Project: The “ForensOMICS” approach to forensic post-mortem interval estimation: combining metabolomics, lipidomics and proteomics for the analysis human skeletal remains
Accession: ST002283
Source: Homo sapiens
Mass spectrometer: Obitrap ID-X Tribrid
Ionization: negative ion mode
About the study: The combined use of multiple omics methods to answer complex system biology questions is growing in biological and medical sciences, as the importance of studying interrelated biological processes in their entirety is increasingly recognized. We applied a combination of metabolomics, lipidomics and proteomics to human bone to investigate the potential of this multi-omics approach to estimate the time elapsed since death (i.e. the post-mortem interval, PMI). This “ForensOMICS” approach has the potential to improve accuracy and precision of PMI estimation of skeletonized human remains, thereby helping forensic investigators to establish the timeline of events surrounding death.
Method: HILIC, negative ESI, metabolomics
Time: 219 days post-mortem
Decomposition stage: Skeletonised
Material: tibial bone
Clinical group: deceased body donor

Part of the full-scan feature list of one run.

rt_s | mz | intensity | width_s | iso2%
571 | 657.576 | 5.1e4 | 5 | -
571 | 627.476 | 3.6e4 | 4 | -
571 | 845.631 | 3.0e4 | 4 | -
571 | 876.606 | 3.0e4 | 6 | -
571 | 1086.731 | 2.9e4 | 4 | -
572 | 630.557 | 1.4e5 | 5 | 29
572 | 832.642 | 5.7e4 | 5 | -
572 | 683.504 | 4.8e4 | 34 | -
572 | 778.614 | 3.4e4 | 5 | -
572 | 701.602 | 1.6e5 | 5 | -
572 | 884.680 | 8.2e4 | 4 | -
572 | 992.637 | 3.3e4 | 15 | -
573 | 799.592 | 6.7e4 | 6 | -
573 | 830.535 | 5.7e4 | 34 | -
573 | 776.600 | 3.9e4 | 5 | -
573 | 820.588 | 2.8e4 | 3 | -
573 | 446.261 | 2.8e4 | 20 | -
573 | 637.586 | 1.5e5 | 4 | -
573 | 752.599 | 8.5e4 | 5 | -
573 | 792.578 | 7.2e4 | 4 | -
573 | 670.472 | 6.2e4 | 5 | -
573 | 627.557 | 5.2e4 | 5 | -
573 | 725.603 | 3.7e4 | 5 | -
573 | 637.322 | 2.9e4 | 24 | -
574 | 695.592 | 1.2e5 | 5 | -
574 | 746.589 | 5.8e4 | 5 | -
574 | 426.846 | 3.1e4 | 10 | -
575 | 894.719 | 4.0e4 | 6 | -
575 | 532.864 | 3.2e4 | 61 | -
575 | 729.638 | 2.7e4 | 5 | -
575 | 857.674 | 8.5e4 | 6 | -
575 | 844.579 | 3.9e4 | 4 | -
575 | 670.973 | 2.9e4 | 7 | -
575 | 918.584 | 2.7e4 | 3 | -
576 | 794.610 | 7.8e4 | 5 | -
576 | 714.415 | 3.7e4 | 61 | -
576 | 750.542 | 3.3e4 | 4 | -
576 | 888.667 | 3.0e4 | 3 | -
576 | 672.568 | 1.3e5 | 5 | -
576 | 898.695 | 1.2e5 | 5 | 24
576 | 753.634 | 9.6e4 | 5 | -
576 | 850.596 | 9.5e4 | 3 | 29
576 | 743.613 | 5.7e4 | 6 | -
576 | 772.581 | 4.9e4 | 5 | -
576 | 885.699 | 4.2e4 | 3 | -
576 | 720.569 | 3.6e4 | 24 | -
576 | 840.601 | 3.3e4 | 4 | -
576 | 750.583 | 2.7e4 | 9 | -
577 | 642.557 | 1.6e5 | 5 | 36
577 | 748.543 | 3.6e4 | 4 | -
577 | 498.914 | 2.9e4 | 124 | -
578 | 760.524 | 5.3e4 | 88 | -
579 | 925.771 | 4.4e4 | 4 | -
579 | 654.557 | 4.3e4 | 5 | -
579 | 1057.634 | 3.3e4 | 4 | -
579 | 917.646 | 3.2e4 | 2 | -
579 | 793.653 | 2.9e4 | 5 | -
579 | 681.579 | 2.8e4 | 5 | -
579 | 630.557 | 1.1e5 | 5 | 38
579 | 730.525 | 8.5e4 | 4 | -
579 | 664.586 | 7.5e4 | 5 | -
579 | 995.661 | 6.9e4 | 4 | -
579 | 1008.654 | 6.7e4 | 4 | -
579 | 849.658 | 4.4e4 | 4 | 62
579 | 1063.647 | 3.6e4 | 4 | -
579 | 799.661 | 2.7e4 | 4 | -
580 | 774.636 | 6.4e4 | 4 | -
580 | 605.404 | 5.3e4 | 4 | -
580 | 989.646 | 4.7e4 | 4 | -
580 | 685.476 | 3.8e4 | 4 | -
580 | 738.656 | 3.7e4 | 2 | -
580 | 826.672 | 3.5e4 | 4 | -
580 | 1002.643 | 3.1e4 | 9 | -
580 | 658.577 | 3.0e4 | 4 | -
580 | 501.145 | 2.7e4 | 25 | -
580 | 1070.622 | 2.7e4 | 5 | -
580 | 530.865 | 2.7e4 | 36 | -
580 | 784.664 | 1.0e5 | 4 | -
581 | 1099.775 | 7.9e4 | 6 | 32
581 | 662.474 | 3.4e4 | 7 | -
581 | 594.836 | 3.0e4 | 17 | -
581 | 501.429 | 6.3e4 | 5 | -
582 | 712.643 | 1.1e5 | 5 | -
582 | 377.242 | 3.2e4 | 2 | -
582 | 515.894 | 2.9e4 | 40 | -
583 | 759.521 | 9.5e4 | 96 | -
583 | 775.638 | 7.3e4 | 6 | -
583 | 682.508 | 5.0e4 | 25 | -
583 | 684.506 | 3.2e4 | 16 | -
583 | 838.746 | 3.2e4 | 5 | -
583 | 662.976 | 3.2e4 | 6 | -
583 | 770.649 | 2.8e4 | 3 | -
583 | 826.635 | 8.9e4 | 5 | -
583 | 729.544 | 5.1e4 | 5 | -
583 | 872.628 | 2.9e4 | 5 | -
583 | 708.525 | 2.9e4 | 12 | -
584 | 451.450 | 8.1e4 | 6 | -
584 | 787.622 | 7.2e4 | 5 | -
584 | 783.723 | 4.2e4 | 4 | -
584 | 897.809 | 3.4e4 | 5 | -
584 | 681.505 | 1.0e5 | 62 | -
584 | 782.571 | 2.7e4 | 25 | -
585 | 882.700 | 1.3e5 | 6 | -
585 | 950.688 | 2.9e4 | 5 | -
585 | 699.579 | 5.5e4 | 5 | -
587 | 877.551 | 1.3e5 | 75 | -
587 | 579.570 | 1.1e5 | 6 | -
587 | 865.586 | 8.7e4 | 44 | -
587 | 754.654 | 6.5e4 | 6 | 33
587 | 725.605 | 3.0e4 | 14 | -
588 | 840.563 | 9.3e4 | 109 | -
588 | 1020.741 | 3.7e4 | 4 | -
588 | 377.242 | 2.9e4 | 5 | -
588 | 744.625 | 4.8e4 | 6 | -
588 | 724.642 | 4.7e4 | 6 | -
588 | 980.762 | 3.2e4 | 8 | -
588 | 726.556 | 2.7e4 | 3 | -
589 | 924.672 | 9.3e4 | 5 | -
589 | 657.616 | 6.8e4 | 13 | -
589 | 912.677 | 3.2e4 | 13 | -
589 | 884.601 | 2.8e4 | 41 | -
589 | 677.981 | 4.5e4 | 4 | -
589 | 1076.803 | 3.4e4 | 4 | -
589 | 992.648 | 3.4e4 | 6 | -
589 | 458.860 | 2.9e4 | 54 | -
590 | 688.599 | 1.6e5 | 4 | 39
590 | 731.627 | 7.8e4 | 2 | -
590 | 654.602 | 7.1e4 | 5 | -
590 | 723.629 | 4.6e4 | 4 | -
590 | 712.600 | 4.3e4 | 4 | -
590 | 700.597 | 3.4e4 | 11 | -
590 | 766.615 | 2.8e4 | 2 | -
590 | 358.859 | 2.7e4 | 25 | -
591 | 758.594 | 3.8e4 | 5 | -
591 | 786.627 | 3.7e4 | 2 | -
591 | 658.620 | 4.8e4 | 12 | -
591 | 726.538 | 4.3e4 | 4 | -
591 | 677.480 | 4.3e4 | 6 | -
591 | 674.582 | 4.0e4 | 5 | -
591 | 714.841 | 3.1e4 | 38 | -
591 | 829.591 | 3.0e4 | 4 | -
592 | 861.702 | 5.6e4 | 5 | -
592 | 728.539 | 4.8e4 | 9 | -
592 | 698.584 | 4.7e4 | 7 | -
592 | 708.612 | 1.1e5 | 6 | -
592 | 855.647 | 3.3e4 | 5 | -
592 | 750.576 | 2.8e4 | 4 | -
593 | 854.584 | 7.1e4 | 6 | 48
593 | 621.580 | 3.6e4 | 4 | -
593 | 646.612 | 3.4e4 | 5 | -
593 | 840.619 | 3.4e4 | 5 | -
593 | 640.578 | 3.4e4 | 3 | -
594 | 650.607 | 1.5e5 | 5 | -
594 | 740.638 | 1.5e5 | 5 | 15
594 | 926.582 | 7.9e4 | 5 | -
594 | 794.614 | 7.8e4 | 6 | -
594 | 874.698 | 6.9e4 | 7 | -
594 | 730.612 | 5.0e4 | 5 | -
594 | 894.704 | 4.8e4 | 6 | -
594 | 1000.587 | 3.8e4 | 3 | -
594 | 813.611 | 3.7e4 | 6 | -
594 | 812.600 | 3.7e4 | 6 | -
594 | 533.503 | 3.6e4 | 6 | -
594 | 713.602 | 3.4e4 | 9 | -
594 | 686.586 | 1.3e5 | 8 | -
594 | 932.601 | 1.1e5 | 5 | -
594 | 822.647 | 8.9e4 | 5 | -
594 | 569.434 | 6.6e4 | 6 | -
594 | 741.614 | 6.2e4 | 3 | -
594 | 994.569 | 5.4e4 | 5 | -
594 | 705.613 | 4.3e4 | 5 | -
594 | 931.615 | 4.0e4 | 31 | -
594 | 813.568 | 2.9e4 | 4 | -
595 | 762.559 | 9.0e4 | 6 | -
595 | 922.571 | 4.3e4 | 5 | -
595 | 723.108 | 3.8e4 | 3 | -
595 | 700.523 | 2.8e4 | 3 | -
595 | 1089.761 | 6.6e4 | 3 | -
595 | 787.553 | 4.2e4 | 5 | -
595 | 714.602 | 3.8e4 | 7 | -
595 | 793.606 | 3.3e4 | 6 | -
595 | 717.566 | 3.2e4 | 15 | -
595 | 620.602 | 3.1e4 | 12 | -
595 | 836.660 | 2.9e4 | 5 | -
596 | 555.440 | 6.7e4 | 5 | -
596 | 757.461 | 4.4e4 | 17 | -
596 | 873.702 | 3.6e4 | 9 | -
596 | 676.392 | 2.8e4 | 38 | -
597 | 798.680 | 1.2e5 | 5 | -
597 | 788.651 | 8.2e4 | 5 | -
597 | 876.666 | 4.2e4 | 5 | -
597 | 868.591 | 3.1e4 | 28 | -
598 | 755.460 | 1.2e5 | 91 | -
598 | 654.602 | 6.0e4 | 5 | -
598 | 1037.776 | 3.0e4 | 7 | -
598 | 789.654 | 8.8e4 | 5 | -
598 | 669.482 | 4.9e4 | 3 | -
598 | 709.361 | 3.3e4 | 14 | -
598 | 598.852 | 2.8e4 | 5 | -
598 | 985.743 | 2.8e4 | 4 | -
599 | 726.658 | 1.3e5 | 5 | -
599 | 840.651 | 1.1e5 | 5 | -
599 | 531.523 | 5.9e4 | 5 | -
599 | 908.638 | 4.0e4 | 7 | -
599 | 886.642 | 2.9e4 | 4 | -
599 | 594.519 | 1.1e5 | 5 | -
600 | 645.617 | 6.0e4 | 11 | -
600 | 1090.819 | 5.1e4 | 6 | -
600 | 858.701 | 4.8e4 | 4 | -
600 | 645.517 | 3.7e4 | 5 | -
600 | 1079.744 | 3.5e4 | 4 | -
600 | 377.242 | 3.2e4 | 32 | -
601 | 740.618 | 5.4e4 | 5 | -
601 | 430.926 | 3.7e4 | 7 | -
601 | 823.756 | 3.3e4 | 5 | -
601 | 822.752 | 3.3e4 | 5 | -
601 | 669.984 | 2.8e4 | 5 | -
601 | 605.560 | 6.1e4 | 5 | -
601 | 606.563 | 4.0e4 | 4 | -
603 | 722.628 | 7.6e4 | 5 | -
603 | 619.601 | 5.6e4 | 12 | -
603 | 712.599 | 5.3e4 | 5 | -
603 | 758.640 | 3.6e4 | 3 | -
604 | 684.603 | 1.3e5 | 5 | -
604 | 713.621 | 8.5e4 | 3 | -
604 | 768.669 | 3.5e4 | 5 | -
604 | 946.650 | 3.1e4 | 18 | -
604 | 759.615 | 3.3e4 | 8 | -
605 | 738.659 | 1.5e5 | 5 | 14
605 | 870.700 | 1.2e5 | 5 | -
605 | 607.601 | 2.7e4 | 6 | -
605 | 868.740 | 8.3e4 | 8 | 22
606 | 726.617 | 8.1e4 | 6 | -
606 | 882.727 | 3.8e4 | 4 | -
606 | 918.704 | 3.2e4 | 3 | -
606 | 850.627 | 3.1e4 | 5 | -
606 | 555.476 | 2.9e4 | 4 | -
607 | 658.588 | 1.5e5 | 6 | 36
607 | 736.643 | 1.2e5 | 5 | -
607 | 885.705 | 7.0e4 | 5 | -
607 | 824.542 | 4.4e4 | 69 | -
607 | 688.599 | 3.1e4 | 6 | -
607 | 671.630 | 2.8e4 | 17 | -
608 | 723.625 | 6.7e4 | 5 | -
608 | 848.617 | 5.0e4 | 5 | -
608 | 748.562 | 3.1e4 | 5 | -
609 | 529.508 | 1.2e5 | 5 | -
609 | 1033.788 | 9.1e4 | 6 | -
609 | 751.654 | 7.3e4 | 5 | -
609 | 770.602 | 5.7e4 | 4 | -
609 | 666.635 | 5.6e4 | 5 | -
609 | 842.602 | 4.4e4 | 4 | -
609 | 699.605 | 4.2e4 | 5 | -
609 | 820.608 | 3.3e4 | 3 | -
609 | 774.621 | 3.3e4 | 7 | -
609 | 756.666 | 2.8e4 | 3 | -
610 | 861.693 | 3.2e4 | 5 | -
611 | 727.619 | 1.1e5 | 6 | -
611 | 810.640 | 1.1e5 | 5 | -
611 | 754.654 | 1.0e5 | 5 | -
611 | 778.615 | 9.9e4 | 5 | -
611 | 759.643 | 6.5e4 | 5 | -
611 | 748.604 | 1.1e5 | 5 | -
611 | 664.621 | 7.5e4 | 6 | -
611 | 744.625 | 5.4e4 | 6 | -
611 | 856.632 | 3.4e4 | 5 | -
612 | 728.620 | 1.1e5 | 5 | -
612 | 794.595 | 1.0e5 | 5 | -
612 | 772.643 | 6.8e4 | 5 | -
612 | 824.610 | 6.5e4 | 6 | -
612 | 762.618 | 6.0e4 | 6 | -
612 | 930.612 | 5.3e4 | 34 | -
612 | 687.607 | 3.1e4 | 6 | -
612 | 870.727 | 3.0e4 | 4 | -
612 | 900.711 | 6.2e4 | 5 | -
612 | 812.695 | 5.2e4 | 4 | -
612 | 906.701 | 4.4e4 | 6 | -
612 | 802.667 | 3.4e4 | 4 | -
612 | 726.639 | 3.2e4 | 5 | -
612 | 716.537 | 2.8e4 | 4 | -
613 | 921.596 | 5.7e4 | 66 | -
613 | 992.636 | 3.3e4 | 29 | -
613 | 462.878 | 3.2e4 | 49 | -
614 | 685.607 | 1.3e5 | 7 | -
614 | 719.566 | 6.1e4 | 42 | -
614 | 882.756 | 6.0e4 | 6 | -
616 | 756.462 | 8.9e4 | 74 | -
616 | 962.630 | 4.9e4 | 9 | -
616 | 736.604 | 4.3e4 | 5 | -
616 | 883.598 | 4.1e4 | 28 | -
616 | 754.634 | 3.9e4 | 5 | -
616 | 922.592 | 3.6e4 | 5 | -
616 | 723.552 | 3.2e4 | 52 | -
616 | 747.597 | 3.1e4 | 69 | -
616 | 813.510 | 3.1e4 | 86 | -
616 | 835.652 | 2.8e4 | 12 | -
616 | 1147.803 | 4.8e4 | 5 | -
616 | 786.677 | 3.9e4 | 13 | -
616 | 936.695 | 2.7e4 | 9 | -
617 | 560.884 | 2.9e4 | 33 | -
617 | 1130.852 | 2.8e4 | 6 | -
618 | 796.700 | 4.7e4 | 5 | -
618 | 674.602 | 2.9e4 | 2 | -
619 | 782.685 | 4.2e4 | 6 | -
619 | 1131.856 | 2.9e4 | 6 | -
620 | 884.715 | 3.3e4 | 5 | -
621 | 935.731 | 8.0e4 | 5 | -
621 | 906.701 | 3.4e4 | 5 | -
621 | 752.674 | 3.3e4 | 4 | -
621 | 707.597 | 3.2e4 | 15 | -
622 | 890.732 | 4.7e4 | 5 | -
622 | 505.497 | 4.5e4 | 5 | -
622 | 925.701 | 4.4e4 | 6 | 48
622 | 870.725 | 3.7e4 | 7 | -
622 | 826.711 | 3.0e4 | 9 | -
622 | 1120.885 | 2.7e4 | 17 | -
622 | 686.651 | 4.8e4 | 7 | -
622 | 635.623 | 3.1e4 | 8 | -
622 | 1035.678 | 2.9e4 | 15 | -
623 | 846.703 | 9.1e4 | 6 | -
623 | 424.909 | 4.2e4 | 14 | -
623 | 709.651 | 3.6e4 | 6 | -
623 | 881.666 | 6.1e4 | 9 | -
624 | 712.643 | 1.5e5 | 3 | 18
624 | 672.604 | 7.2e4 | 5 | -
624 | 607.601 | 6.8e4 | 6 | -
624 | 737.639 | 5.7e4 | 5 | -
624 | 743.650 | 3.1e4 | 4 | -
624 | 702.614 | 1.3e5 | 5 | 38
624 | 716.629 | 1.1e5 | 5 | 34
624 | 685.647 | 9.6e4 | 8 | -
624 | 712.616 | 4.9e4 | 3 | -
624 | 729.633 | 3.2e4 | 4 | -
624 | 937.719 | 3.0e4 | 7 | -
624 | 964.630 | 2.8e4 | 45 | -
625 | 845.699 | 1.6e5 | 6 | -
625 | 824.657 | 1.1e5 | 5 | -
625 | 773.659 | 8.2e4 | 5 | -
625 | 823.539 | 6.3e4 | 86 | -
625 | 731.595 | 5.9e4 | 4 | -
625 | 806.719 | 5.0e4 | 5 | -
625 | 711.663 | 5.0e4 | 5 | -
625 | 735.543 | 3.4e4 | 9 | -
625 | 767.575 | 3.3e4 | 42 | -
625 | 869.716 | 3.2e4 | 5 | -
625 | 892.641 | 3.1e4 | 3 | -
625 | 689.391 | 3.1e4 | 32 | -
625 | 799.504 | 2.9e4 | 8 | -
625 | 727.387 | 2.8e4 | 31 | -
626 | 988.696 | 2.9e4 | 10 | -
626 | 618.350 | 2.9e4 | 50 | -
626 | 714.615 | 1.1e5 | 5 | -
627 | 479.481 | 9.2e4 | 5 | -
627 | 710.662 | 6.1e4 | 5 | -
627 | 648.627 | 4.4e4 | 5 | -
627 | 709.612 | 3.6e4 | 9 | -
627 | 982.679 | 3.1e4 | 3 | -
627 | 811.756 | 2.9e4 | 6 | -
627 | 733.644 | 8.1e4 | 5 | -
627 | 788.639 | 5.5e4 | 6 | -
627 | 730.551 | 5.4e4 | 6 | -
627 | 760.612 | 5.0e4 | 6 | -
627 | 752.591 | 3.7e4 | 3 | -
627 | 974.662 | 3.4e4 | 37 | -
627 | 830.608 | 2.8e4 | 2 | -
628 | 668.610 | 7.3e4 | 6 | 37
628 | 914.603 | 5.0e4 | 89 | -
628 | 728.554 | 4.9e4 | 5 | -
628 | 859.720 | 8.3e4 | 5 | -
628 | 850.783 | 3.4e4 | 6 | -
630 | 551.505 | 7.2e4 | 4 | -
630 | 797.505 | 6.7e4 | 103 | -
630 | 915.605 | 2.7e4 | 12 | -
630 | 578.524 | 3.8e4 | 5 | -
631 | 672.604 | 1.2e5 | 5 | 30
631 | 884.742 | 1.4e5 | 5 | 20
631 | 1161.819 | 5.9e4 | 5 | -
631 | 356.922 | 2.7e4 | 78 | -
632 | 810.716 | 8.8e4 | 9 | -
632 | 583.471 | 8.2e4 | 4 | -
632 | 800.689 | 4.4e4 | 9 | -
634 | 673.648 | 6.6e4 | 8 | -
634 | 595.531 | 1.0e5 | 6 | 29
634 | 812.687 | 3.0e4 | 6 | -
635 | 622.550 | 4.7e4 | 5 | -
635 | 707.595 | 3.9e4 | 5 | -
635 | 936.696 | 3.3e4 | 7 | -
635 | 643.374 | 3.2e4 | 44 | -
635 | 722.664 | 9.3e4 | 5 | -
636 | 830.698 | 1.0e5 | 5 | 35
636 | 766.690 | 6.4e4 | 5 | -
636 | 647.632 | 5.6e4 | 13 | -
636 | 683.596 | 3.7e4 | 4 | -
636 | 822.716 | 3.6e4 | 6 | -
636 | 840.726 | 1.3e5 | 4 | -
636 | 912.602 | 1.2e5 | 105 | -
636 | 849.632 | 2.9e4 | 7 | -
637 | 859.663 | 5.2e4 | 5 | -
637 | 633.591 | 3.3e4 | 5 | -
637 | 783.571 | 2.7e4 | 24 | -
